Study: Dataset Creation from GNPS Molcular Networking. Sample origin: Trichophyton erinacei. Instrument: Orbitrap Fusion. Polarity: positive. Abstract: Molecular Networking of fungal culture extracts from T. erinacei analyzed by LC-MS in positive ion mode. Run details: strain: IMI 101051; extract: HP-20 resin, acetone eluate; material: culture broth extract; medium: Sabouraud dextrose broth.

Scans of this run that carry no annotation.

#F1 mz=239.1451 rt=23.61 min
195.1271 9
177.0990 28
151.0811 8
133.1091 100
89.0521 41

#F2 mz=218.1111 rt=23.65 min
200.1151 19
191.0771 13
190.0511 53
189.1141 4
177.1551 9
176.0690 4
175.1411 4
173.0401 13
172.1000 100
166.0000 5
164.1150 7
162.0450 12
161.0371 4
148.1471 4
147.1511 6
144.0461 15
138.0261 9
136.0670 8

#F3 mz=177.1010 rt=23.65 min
163.1080 22
162.0051 43
160.1130 8
159.0490 10
157.9410 8
149.1660 20
148.0731 100
135.0850 15
134.1450 22
132.1470 15
131.0961 27
121.9750 12
111.0261 13
103.0341 10
93.0010 5

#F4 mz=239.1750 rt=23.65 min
221.1411 6
195.0510 8
177.1081 23
151.0441 9
133.1131 100
89.1151 52

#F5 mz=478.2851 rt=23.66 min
446.9171 6
445.7711 22
420.2561 21
419.2371 100
283.2560 6
162.9971 7

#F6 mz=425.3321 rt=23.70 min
407.3990 100
369.3400 21
355.2540 22
343.2350 40
339.3690 47
329.2160 27
301.1861 21
285.2270 50
257.1821 25
243.1210 19
231.2181 24
229.1761 36
217.2171 23
215.1921 45
203.1040 41
187.0941 25
173.1131 22
161.1601 18

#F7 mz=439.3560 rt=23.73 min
422.3100 14
421.3161 100
411.3191 17
383.3300 10
369.2471 8
357.2401 14
353.2151 11
351.2391 10
343.1971 9
299.2440 10
259.2271 25
257.1731 8
231.2241 21
229.2221 11
217.2601 11
215.1521 11
203.2011 9
189.1851 9

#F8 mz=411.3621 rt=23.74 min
399.2531 23
393.3051 100
383.3461 25
329.3611 30
325.2601 56
315.2991 19
301.2621 33
283.1450 15
275.2211 27
271.3381 54
257.2250 16
247.2200 18
245.1540 14
217.1881 19
215.1761 24
201.1221 26
187.1441 18
173.1030 21

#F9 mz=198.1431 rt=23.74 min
181.1680 23
180.0701 35
171.2050 38
170.1921 39
169.1841 33
168.0270 21
154.0411 100
150.0970 19
136.9071 23
134.1391 26
129.0411 66
126.1581 30
124.0341 21
112.1201 15
109.9901 20
82.9960 15
69.9800 28
67.9441 19

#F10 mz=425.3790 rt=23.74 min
407.3490 100
383.2991 17
369.3031 22
343.3011 21
339.2591 39
301.2620 19
285.2560 35
283.2261 17
259.2251 27
257.2610 22
231.1981 27
229.2010 31
217.2111 27
215.2481 38
203.1741 27
191.1531 18
187.1801 17
177.1500 17

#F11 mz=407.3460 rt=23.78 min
365.2070 15
351.2250 32
325.2440 32
323.1771 23
297.3321 29
295.2801 14
283.2631 41
257.1811 17
255.1271 20
243.1961 13
239.1641 100
229.1691 22
227.1101 16
217.2291 14
215.1991 13
203.1620 15
191.1881 15
133.0820 13

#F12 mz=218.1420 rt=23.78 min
201.1640 7
200.0651 19
191.0171 10
190.0731 47
189.1781 6
177.1061 7
175.1091 6
173.0601 14
172.0741 100
164.1351 8
162.0851 11
161.1471 7
147.9770 6
147.1470 6
144.0661 16
138.0531 7
136.1100 6
134.1411 6

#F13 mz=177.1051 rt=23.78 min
162.0181 19
157.9631 9
150.1040 7
149.0360 31
148.0671 100
144.0820 5
133.9591 50
120.9991 32
94.0090 6

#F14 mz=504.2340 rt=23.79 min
490.2130 26
489.2331 76
488.1831 6
485.2620 4
461.2480 4
460.2101 18
459.2231 30
446.2200 34
445.2290 100
444.2621 13
432.2211 10
431.2410 38
430.2780 9

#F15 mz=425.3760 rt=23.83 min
408.3201 28
407.3281 100
369.3320 29
339.2340 45
285.2801 50
259.2551 26
257.1380 29
231.2641 26
229.1920 35
217.2291 32
215.1860 32
203.2451 22
201.1971 23
189.2240 22
187.1651 26
177.1111 22
173.1340 30
149.1580 26

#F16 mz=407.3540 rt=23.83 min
365.3921 45
351.3201 100
337.3300 50
326.1771 33
324.2101 33
295.2210 73
281.1971 61
269.1660 52
257.2430 46
255.1400 48
243.0711 33
229.1261 62
217.1170 40
215.1371 41
213.0970 36
203.1561 43
189.2191 34
145.1921 35

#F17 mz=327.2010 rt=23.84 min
309.1771 12
283.1721 18
265.0821 6
239.1291 21
221.0781 24
178.0751 3
177.0911 53
133.9581 3
133.0191 100

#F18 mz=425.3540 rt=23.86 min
408.2501 23
407.3340 100
369.3921 20
339.2950 31
329.2891 20
315.2951 20
301.2331 27
285.2461 28
259.2191 33
257.1500 25
231.2681 28
229.1300 37
217.2111 34
215.1671 37
203.1721 28
201.2171 21
189.1601 18
173.1221 19

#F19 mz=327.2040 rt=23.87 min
309.1660 10
283.1691 20
265.1010 4
239.1791 19
221.1510 18
177.0501 49
133.1111 100

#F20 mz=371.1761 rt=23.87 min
353.2740 13
327.2171 36
309.2201 9
283.1331 38
265.1141 25
239.1360 8
221.1481 22
177.1121 86
133.0901 100
131.0640 4

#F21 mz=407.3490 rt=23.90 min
389.3581 11
378.2801 6
365.2891 7
351.2761 21
337.1920 7
325.3380 10
309.1430 9
297.3650 12
295.3521 14
283.1630 12
239.1561 100
231.2131 7
227.2590 9
217.1811 11
201.2140 7
175.1311 7
149.1730 7
133.1151 8

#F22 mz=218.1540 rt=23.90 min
201.1071 7
200.0561 14
191.0041 7
190.0571 43
189.0161 5
177.1361 8
173.0301 13
172.0501 100
166.0771 6
163.9990 6
162.0770 12
161.0421 6
159.0371 4
147.0440 4
144.1021 16
138.0591 6
136.0521 10
134.0691 4

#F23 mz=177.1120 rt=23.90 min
171.0220 10
170.0330 12
162.9831 22
162.0171 17
158.9420 9
157.1691 8
150.0220 29
149.0191 50
148.1511 100
135.9720 7
135.1351 16
134.1170 36
131.0220 38
121.1480 18
120.1180 10
111.0560 12
107.0370 7
79.9830 8

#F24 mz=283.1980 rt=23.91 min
265.1720 7
239.1320 16
221.1801 10
195.1091 17
177.0891 90
133.0841 100
89.0911 55

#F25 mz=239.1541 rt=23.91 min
221.1010 3
195.0721 9
177.0501 28
151.0481 7
133.0591 100
89.0991 41

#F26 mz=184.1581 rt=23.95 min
166.0501 4
124.9841 28
87.1011 4
86.1171 100
71.0581 6
60.0061 16

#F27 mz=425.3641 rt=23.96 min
407.3441 100
383.3481 26
369.3210 50
343.3370 27
341.3260 26
339.2340 50
329.2220 26
315.2230 31
301.2430 24
285.2650 46
231.1680 23
229.1391 22
217.1901 39
215.2611 38
201.2101 29
173.0901 24
149.1431 26
147.0271 20

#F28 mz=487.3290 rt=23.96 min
444.1601 6
443.2511 23
363.3011 9
342.2951 23
341.3241 100
146.9401 30

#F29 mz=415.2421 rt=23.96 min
397.1901 24
372.0221 4
371.1671 60
352.9611 9
327.9380 5
327.2041 50
309.0970 24
283.1820 18
265.1400 24
239.1541 9
221.1021 46
177.0971 88
175.0200 8
133.1161 100
130.9451 5

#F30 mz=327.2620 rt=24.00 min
309.1870 9
283.2460 15
239.1011 14
221.1231 19
177.8741 3
177.0561 49
133.0531 100
88.9681 3

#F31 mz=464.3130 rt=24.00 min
446.9891 6
446.2110 8
422.1911 20
421.2291 100
338.1890 6
283.1781 13

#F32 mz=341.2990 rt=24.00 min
286.2711 15
285.2841 100
268.1991 5
267.2111 24
247.1261 12
201.1051 5
179.2040 9
177.9730 4
155.1041 4
138.0771 5
137.1010 20
125.0760 8
117.1150 10
111.1080 16
109.1291 41
103.1250 4

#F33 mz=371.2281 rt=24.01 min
353.1591 18
328.1200 8
327.1911 47
309.1461 7
284.0381 4
283.1770 40
265.1681 32
239.1431 12
222.2120 3
221.0321 19
177.9640 11
177.1631 100
161.0881 3
133.1071 95
131.0390 9

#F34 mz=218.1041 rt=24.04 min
200.0371 18
199.0931 5
191.0811 13
190.0771 69
189.1381 9
177.0230 8
176.1141 6
173.0751 17
172.0771 100
166.0440 6
164.0370 9
162.0980 14
161.1161 5
147.0341 6
144.0791 20
138.1110 9
136.0561 11
134.0091 5

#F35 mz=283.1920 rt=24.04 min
265.1490 7
239.1511 10
221.0621 9
196.2031 4
195.1781 17
178.0341 8
177.0881 84
134.0161 11
133.0801 100
90.0310 3
89.0601 49

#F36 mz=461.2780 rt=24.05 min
444.2210 23
443.2031 91
381.3130 8
363.2101 9
342.2910 24
341.2731 100
194.9861 6

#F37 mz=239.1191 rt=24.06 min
221.1011 4
195.1461 10
177.0651 31
151.0371 9
133.0751 100
89.0531 48

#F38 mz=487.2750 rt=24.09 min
444.1880 5
443.2160 31
364.1900 4
363.2371 9
342.3130 32
341.3351 100
147.0071 31

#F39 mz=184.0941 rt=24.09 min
125.0401 29
87.0550 10
86.1111 100
70.9891 5
59.9940 21

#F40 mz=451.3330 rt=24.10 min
433.0511 8
424.9480 4
424.0891 11
406.8300 34
405.7391 42
378.7040 4
362.0530 4
323.4030 7
283.2361 100
257.1220 5
247.9141 3
181.0991 3

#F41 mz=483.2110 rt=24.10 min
465.1920 4
464.2381 10
440.1960 5
439.2121 23
423.1440 3
360.2490 9
359.2821 100
338.1841 19
337.2750 89
263.0301 3
146.9540 60

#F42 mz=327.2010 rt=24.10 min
309.2551 10
283.1611 16
265.1550 4
240.1360 3
239.1571 15
221.1011 17
177.1211 50
133.9441 6
133.0381 100

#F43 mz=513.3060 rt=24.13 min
470.2681 8
469.2310 32
390.2841 5
389.2681 23
368.2840 30
367.2831 100
293.3161 3
146.9621 16

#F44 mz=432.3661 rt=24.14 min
415.3250 14
414.3651 100
341.2541 5
340.2721 40
313.2991 10
194.1161 50
176.0651 5
158.0941 18
148.0581 5

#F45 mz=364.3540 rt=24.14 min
336.2561 12
319.2330 25
318.2630 100
301.2130 4
290.2500 11
280.2371 3
156.0511 4
147.1381 3

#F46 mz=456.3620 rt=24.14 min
439.2541 22
438.2991 100
365.3170 9
364.2780 40
338.2921 5
337.2581 22
195.0310 4
194.1050 42
158.0971 10
148.1221 4

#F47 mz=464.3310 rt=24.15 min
447.3120 6
445.4850 9
422.2310 20
421.2811 100
402.1070 3
338.4071 7
337.3581 5
320.0771 5
310.3611 11
283.1371 41
177.0700 4

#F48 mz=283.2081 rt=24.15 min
239.1061 16
221.2050 5
196.1200 3
195.1420 9
178.1100 14
177.0231 100
134.1800 11
133.1271 100
89.0790 68

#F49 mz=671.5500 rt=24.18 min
416.3140 24
415.2691 100
394.2561 3
393.2331 10
392.2100 12
391.2271 44
369.2281 6

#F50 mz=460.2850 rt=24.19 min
443.2811 27
442.2721 100
433.2260 4
432.3430 13
417.3060 5
416.2870 21
180.1061 21
171.0221 16

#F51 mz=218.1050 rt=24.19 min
200.1050 18
199.1711 6
191.0371 8
190.0991 55
189.1150 6
176.9530 4
176.1030 4
173.1211 17
172.0551 100
165.9670 4
164.0821 9
162.0831 12
161.1071 4
159.0851 4
147.1011 9
144.0411 15
138.0681 10
136.0531 10

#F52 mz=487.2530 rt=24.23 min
443.1900 32
342.3600 27
341.2761 100
286.3501 3
146.9231 25

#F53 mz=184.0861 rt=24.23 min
124.9121 26
87.1171 4
86.1021 100
71.1020 9
59.9911 15

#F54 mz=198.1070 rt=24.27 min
180.0741 47
179.2250 17
171.1191 54
170.1631 40
169.1521 52
168.0010 29
163.0561 17
154.0621 100
151.9631 23
137.0350 24
133.9311 21
132.9140 17
129.0551 64
126.0831 38
124.0160 18
111.0910 39
110.1140 30
107.1430 19

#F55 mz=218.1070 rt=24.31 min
201.1130 4
200.1211 12
191.0781 7
190.0841 47
177.0131 6
176.0030 4
174.9880 4
173.1411 14
172.0891 100
164.0580 8
162.0491 15
160.0261 3
148.0761 3
147.0211 4
145.0220 3
144.1211 11
137.9981 8
136.0761 9

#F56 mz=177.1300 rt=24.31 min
172.1231 11
163.0270 36
161.9400 29
160.1220 4
159.0211 9
148.9850 15
148.0161 100
144.9530 5
135.9440 4
134.1211 37
131.9870 15
130.9300 11
122.0020 12
121.0110 12
120.0911 15
111.0590 10
105.8910 7
57.9581 7

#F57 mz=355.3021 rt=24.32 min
156.1081 7
155.1101 100
137.1601 15
127.1451 72

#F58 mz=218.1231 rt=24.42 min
200.0850 14
191.0781 9
190.0671 60
189.0551 4
176.9981 12
176.0931 5
175.0951 5
173.0591 16
172.0731 100
165.9371 6
164.0610 8
162.0540 13
159.0001 4
148.1661 3
147.1130 6
144.0961 13
138.1551 5
136.0240 8

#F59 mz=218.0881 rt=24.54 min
200.0521 19
199.1201 5
191.0301 10
190.0771 61
189.0601 6
177.0781 7
174.9960 4
173.0401 16
172.1071 100
164.1280 9
162.0821 21
161.0280 6
159.9650 4
159.0801 6
144.0380 15
138.0391 10
136.0611 11
134.0550 4

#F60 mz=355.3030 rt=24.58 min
156.0600 11
155.1141 100
138.1320 5
137.1290 10
128.1580 9
127.1301 84
109.1260 10

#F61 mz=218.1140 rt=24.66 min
201.1381 4
200.1171 20
191.0731 8
190.0961 66
189.0211 8
177.0430 9
176.1241 4
173.0630 19
172.1021 100
166.0081 7
164.0741 10
162.1431 15
161.0660 6
148.1140 4
146.9830 6
144.1271 15
138.0220 8
136.0750 8

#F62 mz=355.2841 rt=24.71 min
201.1511 6
156.0710 9
155.1521 100
137.1620 8
127.0781 70

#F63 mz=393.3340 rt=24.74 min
323.2921 5
309.2260 6
295.2861 5
269.2271 14
268.1941 4
267.1760 19
239.1161 7
227.1421 10
225.1011 4
215.1351 15
213.0901 17
201.1291 10
187.1281 12
176.1281 11
175.1351 100
174.1281 5
173.1471 37
160.1231 4

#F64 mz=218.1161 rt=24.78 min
200.9490 3
200.1061 17
191.0181 14
190.0951 52
189.1600 6
177.0511 10
173.1331 16
172.0771 100
166.0581 3
164.1311 10
162.0681 15
161.0771 3
159.0280 6
147.0090 7
144.1011 17
138.0621 8
136.0650 7

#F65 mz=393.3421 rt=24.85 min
323.3331 5
309.3021 6
269.1571 13
268.0710 7
267.1750 17
253.1410 7
239.1991 7
227.1661 8
215.1291 15
213.1301 14
201.0750 9
199.1061 5
187.1521 10
176.0281 15
175.1341 100
174.1611 5
173.1421 43
147.1111 7

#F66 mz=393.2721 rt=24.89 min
365.2220 7
337.2010 5
323.1930 5
269.1721 16
267.1880 24
227.1140 15
215.0940 15
213.0520 17
201.1611 12
199.1221 6
189.1201 5
187.1580 10
176.2200 12
175.1671 100
174.0161 8
173.1151 39
144.9870 7
135.0641 6

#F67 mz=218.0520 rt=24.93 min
200.0361 20
191.0520 14
190.0761 65
189.0690 6
177.0021 4
176.0511 4
175.1141 5
173.0281 13
172.0721 100
166.0390 5
164.1411 11
162.9251 5
162.0380 10
161.1561 4
147.0520 8
144.1321 12
138.0061 10
136.0991 7

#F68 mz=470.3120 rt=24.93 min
453.2840 29
452.3250 100
236.1971 16

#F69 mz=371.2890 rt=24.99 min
259.2190 100
241.1841 39
147.0841 39
129.0841 53
111.0571 14

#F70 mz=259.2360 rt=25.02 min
241.1440 43
147.0411 100
129.0491 59
111.0501 6

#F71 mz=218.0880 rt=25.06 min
201.1501 4
200.0971 16
190.9911 8
190.0761 53
189.0891 5
177.0601 10
176.0910 4
175.0271 4
173.0761 22
172.1051 100
166.0151 6
164.0861 9
163.0371 4
162.0011 14
161.0781 7
144.1181 18
138.0751 10
136.0271 13

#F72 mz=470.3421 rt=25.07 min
453.3100 30
452.3630 100
236.2031 15

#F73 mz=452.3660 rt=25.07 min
409.3630 23
408.2881 63
366.2601 14
365.2761 53
218.1981 5
200.1031 27
162.1141 10
145.1211 6
144.1051 100

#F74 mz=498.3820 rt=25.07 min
481.3890 25
480.3880 100
236.1610 13
